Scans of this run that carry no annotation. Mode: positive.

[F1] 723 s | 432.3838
Ion m/z:
135.077, 145.105, 151.075, 152.081, 153.058, 158.072, 164.062, 164.083, 165.083, 173.098, 175.099, 177.091, 189.089, 190.090, 191.107, 192.112, 205.123, 217.124
relative abundance:
27, 56, 265, 165, 30, 25, 43, 189, 34, 33, 27, 97, 97, 29, 999, 118, 55, 32

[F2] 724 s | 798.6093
Ion m/z:
121.101, 184.073, 312.284, 326.289, 337.272, 339.288, 342.281, 362.306, 363.307, 364.313, 380.311, 381.322, 460.274, 461.288, 520.498, 538.516, 539.516, 796.550
relative abundance:
28, 232, 25, 30, 123, 220, 35, 999, 213, 81, 38, 26, 48, 24, 32, 328, 141, 29

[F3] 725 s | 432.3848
Ion m/z:
135.081, 137.061, 151.075, 152.081, 153.088, 163.077, 163.110, 164.083, 165.087, 176.081, 177.090, 189.091, 190.097, 191.107, 192.110, 203.113, 205.124, 217.124, 295.296
relative abundance:
46, 22, 306, 122, 21, 32, 34, 220, 41, 34, 61, 143, 40, 999, 128, 38, 37, 40, 23

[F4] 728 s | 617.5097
Ion m/z:
125.991, 149.132, 153.097, 159.118, 212.914, 245.931, 248.987, 269.937, 289.945, 290.009, 291.938, 317.205, 331.955, 335.219, 336.220, 337.240, 339.252, 340.253, 349.960, 351.959, 351.989, 353.956, 391.976, 393.972, 395.969, 413.975, 415.909, 415.973, 455.990, 457.978, 475.998, 477.994, 494.008, 540.009, 558.020, 615.470
relative abundance:
50, 49, 46, 48, 52, 55, 51, 56, 55, 63, 46, 46, 117, 369, 72, 77, 435, 93, 54, 69, 44, 58, 59, 158, 130, 72, 64, 114, 379, 105, 179, 394, 73, 999, 244, 74

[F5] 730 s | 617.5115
Ion m/z:
204.972, 227.924, 245.941, 269.940, 274.934, 287.948, 289.951, 290.992, 291.942, 303.190, 309.953, 310.948, 316.942, 331.954, 333.198, 335.224, 336.229, 337.242, 339.253, 340.255, 349.965, 351.954, 353.957, 373.961, 393.965, 401.287, 413.978, 415.976, 455.988, 457.985, 475.996, 477.991, 493.998, 540.007, 558.020, 615.454
relative abundance:
103, 59, 56, 78, 59, 83, 88, 61, 93, 54, 81, 61, 55, 254, 60, 475, 145, 157, 657, 75, 91, 118, 56, 138, 158, 59, 182, 151, 173, 112, 237, 401, 124, 999, 376, 71

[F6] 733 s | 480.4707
Ion m/z:
82.066, 196.206, 197.209, 208.181, 208.209, 209.210, 226.214, 227.212, 228.237, 277.969, 283.268
relative abundance:
43, 310, 47, 74, 999, 249, 98, 53, 49, 44, 54

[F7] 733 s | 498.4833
Ion m/z:
196.207, 197.212, 208.207, 209.210, 226.218, 227.218
relative abundance:
315, 34, 999, 128, 113, 25

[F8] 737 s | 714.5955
Ion m/z:
135.118, 233.228, 245.227, 250.253, 262.254, 263.257, 264.270, 272.260, 280.264, 281.265, 350.270, 504.476, 516.479, 517.481, 518.488, 519.501, 534.486, 696.535
relative abundance:
25, 51, 65, 133, 999, 163, 56, 63, 124, 28, 21, 26, 113, 39, 34, 22, 77, 29

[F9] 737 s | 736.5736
Ion m/z:
99.060, 107.087, 149.123, 217.076, 265.248, 282.251, 282.281, 283.288, 299.259, 300.253, 300.288, 306.284, 342.284, 396.316, 482.307, 485.366, 536.509, 554.516, 555.508, 572.528, 734.532
relative abundance:
174, 241, 174, 192, 189, 248, 999, 300, 230, 189, 318, 207, 485, 185, 205, 221, 295, 848, 277, 262, 541

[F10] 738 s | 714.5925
Ion m/z:
233.228, 245.227, 250.253, 262.254, 263.257, 264.267, 272.258, 280.264, 281.268, 504.479, 516.478, 517.481, 518.491, 534.487, 535.489, 696.541
relative abundance:
40, 41, 118, 999, 203, 28, 55, 133, 25, 36, 147, 53, 41, 75, 38, 29

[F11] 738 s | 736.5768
Ion m/z:
203.057, 252.265, 264.265, 266.255, 272.264, 282.279, 300.289, 320.256, 342.280, 343.290, 465.272, 482.310, 536.508, 554.510, 556.460, 572.531, 574.491, 705.365, 718.525, 734.439
relative abundance:
200, 191, 737, 223, 306, 999, 447, 321, 685, 198, 200, 716, 447, 629, 237, 194, 258, 306, 275, 194

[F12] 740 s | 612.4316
Ion m/z:
145.102, 182.050, 183.052, 184.045, 194.050, 196.066, 250.114, 251.119, 496.303, 544.333, 545.332, 546.338, 556.332, 557.334, 558.332
relative abundance:
20, 999, 146, 54, 116, 265, 309, 43, 30, 313, 111, 34, 293, 143, 38

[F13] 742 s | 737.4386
Ion m/z:
133.101, 145.102, 150.094, 157.100, 171.114, 184.073, 191.101, 286.025, 287.028, 288.030, 318.056, 319.056, 320.048, 321.256, 337.283, 342.210, 342.280, 343.226, 343.282, 344.281, 346.086, 348.073, 350.146, 443.359, 469.414, 705.273, 705.365, 706.367, 707.358, 708.389, 734.528, 735.538
relative abundance:
37, 22, 36, 27, 27, 34, 22, 213, 73, 63, 223, 38, 69, 25, 21, 30, 999, 24, 209, 38, 116, 29, 22, 22, 22, 24, 284, 165, 124, 24, 23, 24

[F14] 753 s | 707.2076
Ion m/z:
97.101, 117.087, 121.101, 134.982, 135.126, 142.936, 147.116, 223.068, 224.067, 225.045, 262.223, 266.998, 285.017, 299.063, 300.071, 301.061, 317.250, 340.267, 355.077, 355.208, 356.061, 357.070, 359.033, 361.024, 371.105, 374.075, 573.491, 575.505, 593.448, 594.458, 595.470, 596.472, 597.487, 598.492, 705.442, 705.521
relative abundance:
82, 92, 127, 999, 99, 120, 118, 138, 106, 78, 129, 92, 85, 124, 124, 106, 89, 82, 112, 78, 137, 218, 111, 102, 98, 95, 175, 234, 283, 165, 306, 235, 523, 305, 332, 166

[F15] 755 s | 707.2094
Ion m/z:
134.981, 167.057, 223.066, 224.065, 225.061, 226.051, 227.042, 285.010, 286.011, 287.007, 299.064, 300.062, 301.062, 343.016, 355.073, 356.070, 357.067, 358.073, 359.025, 359.065, 360.026, 361.028, 362.027, 371.104, 372.101, 373.096, 374.097, 375.077, 430.089, 431.091, 432.086, 575.501, 593.453, 595.467, 596.471, 597.480
relative abundance:
494, 176, 767, 267, 505, 138, 155, 395, 282, 374, 675, 280, 427, 131, 722, 597, 999, 305, 308, 157, 325, 459, 184, 169, 172, 297, 168, 127, 145, 258, 138, 369, 265, 327, 165, 399

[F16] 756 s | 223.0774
Ion m/z:
132.959, 155.973, 164.951, 191.001, 192.008, 207.030, 208.019, 209.011, 210.005
relative abundance:
432, 975, 486, 954, 415, 570, 367, 999, 239

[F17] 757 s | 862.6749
Ion m/z:
252.267, 264.269, 265.272, 282.280, 283.283, 341.303, 490.496, 502.499, 503.500, 520.509, 521.510, 522.516, 844.620, 845.611
relative abundance:
99, 999, 180, 164, 27, 34, 37, 52, 23, 362, 154, 30, 35, 24

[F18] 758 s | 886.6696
Ion m/z:
154.044, 304.155, 323.272, 339.268, 341.283, 342.291, 357.281, 358.286, 492.314, 493.316, 494.327, 495.331, 496.334, 850.601, 851.614, 868.575, 884.603
relative abundance:
23, 20, 71, 34, 129, 32, 178, 35, 23, 27, 999, 315, 69, 44, 22, 23, 353

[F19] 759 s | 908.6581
Ion m/z:
415.289, 516.306, 517.311, 890.590
relative abundance:
730, 999, 490, 345

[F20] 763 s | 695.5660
Ion m/z:
97.066, 107.085, 189.131, 190.907, 198.054, 209.090, 250.254, 262.258, 313.275, 323.259, 395.237, 411.248, 552.533, 573.486, 693.402, 693.520
relative abundance:
361, 540, 365, 540, 357, 331, 344, 595, 731, 404, 361, 327, 939, 999, 361, 603

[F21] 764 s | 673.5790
Ion m/z:
109.102, 121.102, 145.102, 147.117, 149.131, 161.130, 163.150, 177.166, 187.150, 199.147, 201.164, 209.135, 213.165, 215.178, 227.143, 227.181, 241.159, 243.173, 245.155, 246.156, 247.168, 247.240, 259.169, 265.252, 283.266, 309.258, 310.262, 311.265, 319.243, 327.271, 337.254, 338.257, 355.264, 356.267, 357.275, 373.272
relative abundance:
21, 31, 91, 27, 58, 26, 51, 22, 22, 36, 44, 28, 44, 74, 122, 21, 32, 23, 165, 34, 30, 26, 44, 49, 27, 571, 146, 28, 52, 29, 395, 75, 999, 284, 70, 75

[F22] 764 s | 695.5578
Ion m/z:
107.084, 123.112, 149.130, 161.131, 177.162, 199.145, 255.147, 261.226, 317.255, 320.230, 321.244, 323.256, 395.260, 401.266, 417.269, 552.533, 553.535, 573.485, 637.513, 693.502
relative abundance:
362, 342, 335, 409, 372, 412, 265, 315, 261, 268, 325, 607, 999, 707, 302, 375, 389, 660, 332, 644

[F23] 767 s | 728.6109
Ion m/z:
79.056, 97.083, 119.085, 123.111, 133.101, 134.983, 161.133, 175.147, 184.078, 203.144, 219.217, 259.241, 264.273, 265.272, 272.260, 276.269, 277.206, 277.243, 277.272, 278.262, 294.281, 301.215, 335.258, 338.307, 350.300, 368.319, 475.222, 530.508, 532.503, 548.482, 549.516, 599.499, 600.511, 667.479, 710.549, 711.559
relative abundance:
47, 34, 56, 42, 46, 42, 47, 79, 78, 42, 71, 159, 72, 64, 172, 999, 38, 66, 219, 36, 94, 37, 36, 54, 47, 147, 47, 168, 120, 67, 42, 96, 59, 39, 49, 37

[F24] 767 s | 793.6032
Ion m/z:
95.082, 184.075, 233.155, 277.222, 284.817, 349.249, 364.313, 401.266, 402.243, 415.278, 417.298, 629.471, 691.484, 733.529
relative abundance:
87, 164, 73, 74, 78, 79, 107, 999, 142, 96, 72, 112, 72, 107

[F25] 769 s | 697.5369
Ion m/z:
95.088, 135.111, 136.064, 153.133, 183.040, 184.075, 193.124, 239.226, 250.251, 251.251, 261.215, 262.254, 263.224, 263.258, 280.257, 301.218, 313.269, 317.251, 319.228, 323.264, 335.257, 378.310, 401.269, 402.267, 403.277, 417.259, 500.483, 518.461, 518.496, 572.439, 573.288, 573.485, 574.499, 595.464, 695.468, 695.529
relative abundance:
68, 45, 42, 47, 94, 162, 46, 48, 100, 54, 45, 999, 52, 305, 192, 43, 87, 56, 128, 51, 81, 56, 613, 179, 52, 76, 70, 57, 97, 43, 48, 384, 51, 43, 86, 102

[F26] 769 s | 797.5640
Ion m/z:
91.033, 164.006, 177.112, 184.073, 261.225, 335.254, 364.316, 386.313, 401.263, 433.237, 519.219, 519.293, 520.297, 538.518, 539.537, 629.475, 699.580, 727.412, 794.546, 794.602, 795.511, 795.578
relative abundance:
62, 60, 61, 253, 64, 115, 76, 107, 106, 255, 59, 999, 222, 76, 72, 222, 64, 58, 68, 78, 73, 86

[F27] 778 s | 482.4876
Ion m/z:
196.203, 200.201, 208.208, 209.208, 226.222, 227.225, 236.237, 282.280, 283.265, 325.163
relative abundance:
150, 72, 999, 124, 216, 51, 104, 60, 41, 41

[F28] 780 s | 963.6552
Ion m/z:
117.087, 338.275, 376.279, 683.363, 684.297, 684.358
relative abundance:
201, 211, 162, 999, 172, 367

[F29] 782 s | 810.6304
Ion m/z:
135.116, 173.134, 175.150, 184.074, 189.162, 191.145, 211.118, 211.142, 215.173, 229.157, 231.170, 236.090, 241.195, 243.213, 265.255, 268.191, 283.249, 284.813, 297.254, 321.255, 322.260, 330.164, 332.186, 339.270, 340.269, 342.283, 344.188, 370.202, 382.185, 398.231, 474.314, 492.310, 493.308, 494.327, 649.561, 775.440
relative abundance:
53, 50, 50, 806, 48, 45, 33, 35, 59, 82, 39, 117, 40, 59, 59, 40, 48, 41, 44, 200, 40, 40, 34, 255, 112, 57, 56, 54, 37, 63, 36, 999, 307, 71, 40, 34

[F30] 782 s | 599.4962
Ion m/z:
139.105, 283.182, 312.326, 319.223, 596.600, 597.469
relative abundance:
344, 344, 571, 999, 500, 697

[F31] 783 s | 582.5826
Ion m/z:
95.086, 109.100, 135.116, 136.067, 252.269, 253.266, 264.230, 264.267, 265.276, 282.281, 456.000, 516.515, 528.524, 558.027
relative abundance:
28, 35, 30, 31, 184, 33, 61, 999, 280, 120, 30, 27, 38, 86

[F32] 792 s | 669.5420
Ion m/z:
111.102, 307.226, 313.287, 495.499, 609.491, 622.033
relative abundance:
822, 595, 565, 837, 999, 881

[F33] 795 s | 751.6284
Ion m/z:
107.085, 149.133, 150.103, 151.151, 163.114, 175.147, 182.059, 189.165, 195.065, 195.141, 203.174, 215.175, 221.074, 221.149, 229.199, 233.152, 237.111, 247.169, 261.183, 264.134, 295.254, 312.272, 317.167, 321.264, 339.266, 340.273, 345.165, 346.168, 357.279, 358.284, 359.292, 433.256, 453.237, 709.392, 748.481, 749.500
relative abundance:
52, 38, 34, 45, 37, 43, 86, 39, 55, 56, 51, 38, 46, 63, 51, 56, 38, 72, 49, 74, 41, 49, 54, 75, 92, 56, 353, 99, 999, 360, 118, 37, 35, 42, 63, 60

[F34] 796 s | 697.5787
Ion m/z:
95.083, 133.098, 135.117, 145.105, 147.117, 158.084, 184.078, 201.163, 202.164, 215.181, 216.157, 218.200, 229.162, 261.219, 263.236, 264.267, 266.173, 304.186, 319.215, 319.260, 321.262, 322.243, 323.257, 339.272, 340.270, 357.282, 397.273, 401.266, 402.266, 414.301, 415.309, 573.483, 574.491, 597.479, 694.514, 695.510
relative abundance:
181, 144, 218, 187, 390, 243, 216, 330, 151, 318, 201, 153, 175, 178, 154, 175, 143, 197, 190, 147, 283, 191, 999, 226, 243, 181, 325, 682, 191, 985, 372, 760, 221, 144, 136, 238

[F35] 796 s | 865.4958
Ion m/z:
175.145, 190.902, 266.286, 298.194, 463.297, 697.391, 697.540, 698.470, 698.541, 699.541
relative abundance:
28, 25, 36, 30, 25, 37, 999, 40, 345, 180

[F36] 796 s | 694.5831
Ion m/z:
93.068, 145.101, 147.118, 161.138, 168.138, 173.133, 175.029, 175.150, 177.161, 181.117, 183.117, 184.071, 199.143, 201.165, 215.181, 224.118, 229.173, 235.183, 247.243, 252.163, 266.162, 292.189, 301.244, 311.264, 321.215, 321.262, 323.258, 339.271, 357.278, 358.285, 397.270, 401.269, 414.300, 415.225, 415.309, 691.463
relative abundance:
90, 84, 117, 93, 106, 105, 84, 174, 100, 116, 95, 101, 126, 101, 354, 98, 122, 98, 149, 114, 90, 115, 83, 86, 96, 245, 434, 484, 999, 280, 119, 96, 861, 125, 325, 92

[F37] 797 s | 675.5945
Ion m/z:
109.100, 121.100, 135.116, 147.117, 149.131, 161.132, 163.148, 175.149, 177.164, 181.122, 189.163, 193.123, 195.138, 201.164, 203.179, 207.138, 215.180, 221.155, 229.194, 235.171, 243.212, 247.170, 247.242, 249.186, 261.185, 263.201, 265.253, 275.201, 283.263, 311.274, 321.256, 339.269, 340.272, 357.279, 358.282, 359.287
relative abundance:
31, 33, 49, 40, 59, 48, 55, 46, 24, 28, 26, 42, 52, 58, 26, 25, 79, 50, 33, 33, 33, 77, 44, 29, 92, 24, 72, 57, 47, 71, 55, 130, 34, 999, 250, 29

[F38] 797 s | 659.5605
Ion m/z:
87.044, 97.101, 109.100, 161.132, 162.142, 189.166, 205.193, 209.149, 215.177, 217.199, 222.171, 229.157, 235.167, 247.172, 249.186, 275.198, 323.254, 357.278, 358.285, 359.204, 359.255, 360.262, 361.266, 551.332, 599.503, 657.504
relative abundance:
32, 46, 81, 68, 37, 37, 30, 33, 72, 88, 33, 34, 51, 53, 42, 96, 90, 260, 140, 51, 999, 186, 32, 34, 40, 45

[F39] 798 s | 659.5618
Ion m/z:
97.066, 113.058, 149.099, 149.132, 181.135, 195.139, 201.168, 215.182, 217.193, 221.156, 235.134, 247.182, 276.803, 283.258, 321.260, 323.254, 339.298, 357.283, 358.291, 359.258, 360.255, 361.262, 547.484, 599.499, 657.492
relative abundance:
30, 30, 33, 75, 37, 49, 41, 46, 36, 29, 29, 30, 30, 36, 63, 78, 34, 161, 59, 999, 183, 51, 47, 83, 42

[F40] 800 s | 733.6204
Ion m/z:
121.101, 123.115, 134.981, 135.115, 147.118, 149.134, 161.134, 163.150, 164.152, 177.130, 181.120, 195.136, 201.164, 203.179, 207.142, 209.153, 215.181, 221.157, 235.167, 245.232, 247.172, 249.187, 261.189, 263.198, 275.196, 323.273, 339.271, 357.279, 358.243, 358.282, 359.294, 360.294, 599.509, 600.500, 621.487, 622.491
relative abundance:
100, 44, 138, 92, 44, 120, 52, 117, 57, 45, 67, 165, 47, 50, 48, 98, 59, 82, 69, 53, 72, 105, 44, 62, 55, 59, 103, 999, 47, 339, 343, 105, 58, 52, 223, 55

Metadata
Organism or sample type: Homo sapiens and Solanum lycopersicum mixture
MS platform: maXis
Serum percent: 25
Extract: 70/30 methanol/water, SPE Oasis HLB
Material: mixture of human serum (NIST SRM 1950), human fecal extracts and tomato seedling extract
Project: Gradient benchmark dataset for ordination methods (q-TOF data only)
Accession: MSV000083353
